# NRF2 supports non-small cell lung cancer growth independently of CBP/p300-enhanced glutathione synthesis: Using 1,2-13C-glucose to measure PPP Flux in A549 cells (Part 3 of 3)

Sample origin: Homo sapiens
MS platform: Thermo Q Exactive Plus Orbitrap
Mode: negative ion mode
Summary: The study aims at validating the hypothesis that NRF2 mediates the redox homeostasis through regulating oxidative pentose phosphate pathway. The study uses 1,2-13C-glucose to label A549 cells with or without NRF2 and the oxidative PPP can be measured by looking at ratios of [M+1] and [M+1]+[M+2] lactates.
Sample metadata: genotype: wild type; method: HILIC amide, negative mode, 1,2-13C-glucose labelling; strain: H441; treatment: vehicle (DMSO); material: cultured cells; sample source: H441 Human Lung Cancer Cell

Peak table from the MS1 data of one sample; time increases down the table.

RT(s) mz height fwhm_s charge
380 88.987 1.9e6 5 -
380 91.030 1.0e6 2 -
380 195.905 4.6e5 42 -
381 82.953 3.5e6 3 -
381 194.905 2.5e6 46 -
381 89.023 2.4e6 3 -
381 88.039 1.9e6 4 -
381 91.030 1.0e6 2 -
383 134.017 3.8e6 2 -
383 130.086 1.1e6 11 -
383 78.958 1.0e6 35 -
383 89.023 2.2e6 2 -
384 82.953 3.2e6 2 -
384 84.950 1.2e6 9 -
384 61.017 5.0e6 2 -
384 61.987 4.9e6 2 -
384 127.000 1.7e6 4 -
384 112.984 4.9e5 39 -
385 82.953 3.0e6 1 -
385 89.023 2.3e6 3 -
386 61.987 4.7e6 6 -
386 136.023 4.7e5 4 -
386 171.065 3.4e5 65 -
387 121.028 6.0e5 11 -
387 119.034 4.7e5 2 -
387 88.039 1.9e6 5 -
388 89.023 2.3e6 3 -
388 127.000 1.7e6 1 -
388 119.016 9.4e5 9 -
388 134.017 2.3e6 3 -
388 119.034 5.5e5 3 -
389 119.016 1.0e6 5 -
390 82.953 2.7e6 1 -
390 130.086 1.2e6 4 -
390 91.030 1.0e6 5 -
391 88.039 1.8e6 7 -
391 96.975 4.2e5 13 -
392 89.023 2.2e6 4 -
392 119.034 5.2e5 3 -
393 134.017 1.8e6 2 -
